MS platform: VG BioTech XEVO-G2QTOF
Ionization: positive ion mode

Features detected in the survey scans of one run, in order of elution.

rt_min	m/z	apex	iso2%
10.45	186.980	2.8e2	-
10.45	281.251	2.7e2	-
10.45	131.533	2.2e2	-
10.46	188.955	1.8e2	-
10.46	106.088	1.2e2	-
10.47	173.136	2.5e2	-
10.47	284.263	1.9e2	-
10.47	160.983	1.2e2	-
10.48	223.992	2.8e2	-
10.48	147.930	1.9e2	-
10.48	101.071	1.3e2	-
10.49	279.235	1.4e2	-
10.49	301.213	2.1e2	-
10.49	85.075	1.9e2	-
10.49	255.229	2.0e2	-
10.50	178.992	1.8e2	-
10.50	301.223	1.2e2	-
10.50	131.530	1.2e2	-
10.50	91.504	3.9e2	-
10.50	90.502	2.8e2	-
10.50	130.050	1.6e2	-
10.51	286.904	1.5e2	-
10.51	149.930	1.7e2	-
10.51	284.907	3.3e2	-
10.52	147.931	1.9e2	-
10.52	167.994	1.2e2	-
10.55	112.519	3.8e2	-
10.55	109.521	2.5e2	-
10.55	284.911	2.1e2	-
10.55	110.019	2.0e2	-
10.55	158.957	1.3e2	-
10.56	224.164	2.4e2	-
10.56	156.991	1.9e2	-
10.56	284.266	1.7e2	-
10.56	171.146	2.0e2	-
10.56	149.024	1.7e2	-
10.56	195.988	1.3e2	-
10.57	149.930	2.0e2	-
10.57	101.070	1.8e2	-
10.58	141.982	3.1e2	-
10.58	142.122	1.9e2	-
10.59	165.982	1.3e2	-
10.60	141.987	1.2e2	-
10.60	195.991	1.8e2	-
10.61	281.244	1.2e2	-
10.61	255.231	1.5e2	-
10.61	156.993	1.9e2	-
10.62	149.930	1.5e2	-
10.62	114.015	1.4e2	-
10.62	182.962	2.2e2	-
10.63	284.903	2.1e2	-
10.63	147.933	1.5e2	-
10.63	92.502	1.2e2	-
10.63	91.008	1.7e2	-
10.63	130.047	1.3e2	-
10.64	186.977	2.4e2	-
10.64	182.959	2.2e2	-
10.64	85.076	2.0e2	-
10.64	153.133	1.3e2	-
10.64	132.532	1.2e2	-
10.64	224.158	3.2e2	-
10.64	281.242	1.8e2	-
10.64	156.986	1.7e2	-
10.64	190.957	1.5e2	-
10.65	186.980	3.7e2	-
10.65	131.533	2.6e2	-
10.65	153.125	1.6e2	-
10.67	141.986	1.8e2	-
10.68	140.997	1.8e2	-
10.68	223.990	3.1e2	-
10.68	182.963	1.3e2	-
10.69	112.521	2.2e2	-
10.69	281.252	1.3e2	-
10.69	147.930	1.9e2	-
10.69	286.903	1.3e2	-
10.69	188.952	1.3e2	-
10.70	158.960	1.4e2	-
10.72	195.992	1.8e2	-
10.72	160.984	1.6e2	-
10.73	130.049	2.2e2	-
10.73	112.518	2.8e2	-
10.73	182.960	1.2e2	-
10.73	132.531	1.6e2	-
10.73	225.168	1.5e2	-
10.74	354.404	1.6e2	-
10.74	265.254	1.2e2	-
10.74	140.994	2.6e2	-
10.74	163.040	1.3e2	-
10.74	226.180	1.2e2	-
10.75	141.983	3.1e2	-
10.75	160.979	1.3e2	-
10.75	91.504	3.3e2	-
10.75	223.989	1.9e2	-
10.75	281.247	1.7e2	-
10.75	156.988	1.7e2	-
10.75	265.248	1.4e2	-
10.76	113.017	3.9e2	-
10.76	156.991	2.2e2	-
10.77	284.915	2.4e2	-
10.77	184.993	2.0e2	-
10.77	190.953	1.2e2	-
10.77	91.502	2.8e2	-
10.77	101.070	2.0e2	-
10.77	149.022	1.4e2	-
10.77	286.908	1.3e2	-
10.77	142.123	3.1e2	-
10.77	381.083	1.2e2	-
10.78	188.956	2.5e2	-
10.78	225.170	1.9e2	-
10.78	284.263	1.8e2	-
10.79	240.161	1.9e2	-
10.79	182.962	1.5e2	-
10.79	153.135	1.9e2	-
10.79	186.979	1.3e2	-
10.79	91.506	1.4e2	-
10.79	160.981	1.2e2	-
10.79	606.244	1.2e2	-
10.80	268.272	1.7e2	-
10.80	607.248	2.6e2	-
10.80	188.959	2.4e2	-
10.81	225.164	1.4e2	-
10.81	190.956	2.1e2	-
10.81	607.272	1.9e2	-
10.82	533.341	1.4e2	-
10.82	489.312	1.4e2	-
10.83	173.133	1.5e2	-
10.83	635.426	1.2e2	-
10.83	171.150	2.3e2	-
10.83	319.285	1.8e2	-
10.84	363.309	3.2e2	-
10.84	263.237	2.4e2	-
10.84	408.354	1.4e2	-
10.84	381.081	2.7e2	-
10.84	452.395	1.6e2	-
10.85	453.402	1.4e2	-
10.85	163.040	1.9e2	-
10.85	281.273	1.7e2	-
10.85	408.375	1.4e2	-
10.86	153.127	3.7e2	-
10.86	297.238	3.3e2	-
10.86	715.206	2.0e2	-
10.86	321.222	1.4e2	-
10.89	635.412	2.6e2	-
10.89	614.480	2.5e2	-
10.89	279.160	2.3e2	-
10.89	299.256	1.6e2	-
10.89	123.115	1.6e2	-
10.89	137.133	1.3e2	-
10.89	199.171	1.2e2	-
10.89	237.217	1.2e2	-
10.89	338.342	1.2e2	-
10.90	223.989	3.0e2	-
10.90	509.396	1.8e2	-
10.90	109.098	1.7e2	-
10.90	553.427	1.7e2	-
10.90	465.391	1.4e2	-
10.90	355.290	1.4e2	-
10.91	591.387	3.4e2	-
10.91	187.126	2.6e2	-
10.91	354.410	2.4e2	-
10.91	158.153	2.0e2	-
10.91	767.487	2.0e2	-
10.91	295.231	1.9e2	-
10.91	223.066	1.5e2	-
10.91	527.438	1.5e2	-
10.91	100.076	1.4e2	-
10.92	422.381	3.7e2	-
10.92	265.250	3.5e2	-
10.92	411.211	2.8e2	-
10.92	373.260	2.5e2	-
10.92	109.102	1.9e2	-
10.92	158.112	1.5e2	-
10.92	509.414	1.4e2	-
10.93	263.234	3.9e2	-
10.93	679.440	2.8e2	-
10.93	89.060	1.4e2	-
10.93	422.350	1.4e2	-
10.93	527.428	1.2e2	-
10.93	335.198	1.2e2	-
10.93	251.187	1.2e2	-
10.94	591.393	3.9e2	-
10.94	465.383	3.4e2	-
10.94	466.405	3.2e2	-
10.94	269.247	2.4e2	-
10.94	658.502	2.4e2	-
10.94	153.123	2.3e2	-
10.94	617.406	2.1e2	-
10.94	151.096	2.0e2	-
10.94	267.235	1.8e2	-
10.94	411.218	1.7e2	-
10.94	173.134	1.6e2	-
10.94	466.372	1.4e2	-
10.94	97.101	1.3e2	-
10.95	616.412	4.0e2	-
10.95	617.429	3.8e2	-
10.95	109.521	3.6e2	-
10.95	381.240	3.0e2	-
10.95	371.258	2.9e2	-
10.95	151.110	2.4e2	-
10.95	633.406	2.2e2	-
10.95	235.207	2.1e2	-
10.95	233.154	2.0e2	-
10.95	167.104	1.9e2	-
10.95	293.209	1.8e2	-
10.95	634.434	1.7e2	-
10.95	89.507	1.7e2	-
10.95	223.993	1.6e2	-
10.95	746.561	1.4e2	-
10.95	615.414	4.0e2	-
10.95	633.414	3.4e2	-
10.95	614.485	3.2e2	-
10.95	227.200	2.5e2	-
10.95	504.340	2.0e2	-
10.95	136.024	1.9e2	-
10.95	289.181	1.8e2	-
10.95	182.962	1.6e2	-
10.96	255.233	4.0e2	-
10.96	355.072	3.0e2	-
10.96	315.194	2.8e2	-
10.97	570.464	4.0e2	-
10.97	298.249	2.4e2	-
10.97	504.350	2.4e2	-
10.97	235.136	2.2e2	-
10.97	811.513	1.9e2	-
10.98	482.413	3.1e2	-
10.98	549.178	1.9e2	-
10.98	711.374	1.9e2	-
10.98	268.080	1.6e2	-
10.98	394.357	1.6e2	-
10.98	88.074	1.2e2	-
10.98	195.119	1.2e2	-
10.99	439.382	2.2e2	-
10.99	615.401	2.2e2	-
10.99	699.409	1.2e2	-
11.03	693.183	3.1e2	-
11.03	187.123	2.3e2	-
11.03	795.259	1.8e2	-
11.03	591.378	1.7e2	-
11.04	189.960	1.5e2	-
11.04	181.986	1.4e2	-
11.04	635.396	1.2e2	-
11.06	441.262	3.7e2	-
11.06	295.222	2.6e2	-
11.06	293.214	2.4e2	-
11.06	284.332	2.0e2	-
11.06	254.152	1.7e2	-
11.07	153.134	4.0e2	-
11.07	563.187	2.8e2	-
11.07	249.259	1.9e2	-
11.07	293.203	1.8e2	-
11.09	245.116	3.4e2	-
11.09	198.147	2.7e2	-
11.09	142.096	2.5e2	-
11.09	371.250	1.8e2	-
11.09	242.280	1.7e2	-
11.09	102.070	1.6e2	-
11.09	231.098	1.4e2	-
11.09	130.155	1.3e2	-
11.09	354.338	1.2e2	-
11.10	611.325	2.7e2	-
11.10	279.223	1.9e2	-
11.10	627.665	1.4e2	-
11.10	542.256	1.2e2	-
11.11	525.224	3.0e2	-
11.11	391.288	2.1e2	-
11.11	351.193	2.0e2	-
11.11	511.270	1.8e2	-
11.11	591.389	1.4e2	-
11.11	377.330	1.3e2	-
11.13	207.158	3.3e2	-
11.13	235.181	3.1e2	-
11.13	723.483	2.0e2	-
11.13	283.170	1.4e2	-
11.13	469.260	1.3e2	-
11.16	170.095	2.5e2	-
11.16	202.176	2.2e2	-
11.16	869.551	1.7e2	-
11.17	184.134	2.3e2	-
11.17	397.168	1.2e2	-
11.18	149.022	2.5e2	-
11.18	242.285	2.3e2	-
11.18	151.096	1.6e2	-
11.18	589.242	1.4e2	-
11.18	343.232	1.3e2	-
11.20	781.522	1.6e2	-
11.21	112.018	2.5e2	-
11.21	737.479	1.7e2	-
11.21	649.445	1.6e2	-
11.21	347.187	1.4e2	-
11.22	354.409	3.9e2	-
11.22	289.140	3.9e2	-
11.22	279.235	2.3e2	-
11.22	693.447	1.6e2	-
11.22	199.180	1.5e2	-
11.22	282.219	1.3e2	-
11.22	482.404	1.2e2	-
11.24	236.143	2.6e2	-
11.24	452.396	2.2e2	-
11.24	241.164	2.0e2	-
11.24	561.368	1.9e2	-
11.24	540.446	1.7e2	-
11.24	391.281	1.6e2	-
11.24	547.352	1.5e2	-
11.24	391.343	1.3e2	-
11.25	136.021	1.9e2	-
11.25	191.963	1.5e2	-
11.25	212.132	1.2e2	-
11.25	105.112	1.2e2	-
11.26	408.368	1.4e2	-
11.26	370.404	1.2e2	-
11.29	227.183	1.4e2	-
11.31	231.096	1.7e2	-
11.31	459.308	1.4e2	-
11.31	326.382	1.2e2	-
11.32	384.352	4.0e2	-
11.32	233.078	2.9e2	-
11.32	279.227	1.6e2	-
11.32	503.340	1.2e2	-
11.33	112.087	3.8e2	-
11.33	200.163	3.5e2	-
11.33	367.192	2.2e2	-
11.33	251.185	1.5e2	-
11.33	182.195	1.5e2	-
11.35	235.178	3.7e2	-
11.35	399.199	2.6e2	-
11.35	100.076	2.0e2	-
11.35	365.180	1.7e2	-
11.35	415.188	1.6e2	-
11.35	399.177	1.3e2	-
11.36	202.181	3.7e2	-
11.36	367.185	2.7e2	-
11.36	234.962	2.5e2	-
11.36	198.150	2.3e2	-
11.36	363.162	2.1e2	-
11.36	182.187	1.7e2	-
11.36	565.157	1.6e2	-
11.36	353.215	1.6e2	-
11.36	383.187	1.5e2	-
11.36	140.105	1.5e2	-
11.36	102.091	1.3e2	-
11.36	129.067	1.3e2	-
11.36	89.509	1.2e2	-
11.37	279.092	2.5e2	-
11.37	184.132	2.5e2	-
11.37	383.176	1.7e2	-
11.37	114.091	1.4e2	-
11.38	207.158	2.6e2	-
11.38	198.145	2.4e2	-
11.38	365.163	2.2e2	-
11.42	351.195	3.3e2	-
11.42	609.312	2.8e2	-
11.42	646.256	2.6e2	-
11.42	275.126	2.6e2	-
11.42	148.932	1.7e2	-
11.42	919.699	1.6e2	-
11.42	495.313	1.4e2	-
11.44	129.111	1.6e2	-
11.44	413.173	1.4e2	-
11.44	610.183	1.4e2	-
11.46	363.157	3.0e2	-
11.46	351.189	2.7e2	-
11.46	242.289	1.5e2	-
11.46	347.182	1.5e2	-
11.46	284.330	1.4e2	-
11.46	415.194	1.4e2	-
11.47	525.234	2.9e2	-
11.47	365.172	2.3e2	-
11.47	275.121	2.1e2	-
11.47	631.122	2.1e2	-
11.47	331.151	1.3e2	-
11.48	236.960	1.6e2	-
11.48	102.089	1.3e2	-
11.48	273.106	1.2e2	-
11.49	124.087	3.8e2	-
11.49	1029.659	3.3e2	-
11.49	469.272	1.8e2	-
11.49	207.162	1.7e2	-
11.49	355.415	1.3e2	-
11.51	534.819	3.6e2	-
11.51	534.315	3.2e2	-
11.51	202.179	3.1e2	-
11.51	236.144	2.7e2	-
11.51	523.851	2.7e2	-
11.51	1030.681	1.8e2	-
11.51	187.125	1.6e2	-
11.52	832.631	3.8e2	-
11.52	277.111	1.9e2	-
11.52	535.329	1.8e2	-
11.52	89.508	1.7e2	-
11.52	899.572	1.7e2	-
11.52	409.283	1.7e2	-
11.52	191.956	1.4e2	-
11.56	700.556	4.1e2	-
11.56	788.595	2.9e2	-
11.56	556.339	2.6e2	-
11.56	184.986	2.3e2	-
11.56	876.657	2.2e2	-
11.56	490.792	2.0e2	-
11.56	468.785	1.9e2	-
11.56	140.110	1.3e2	-
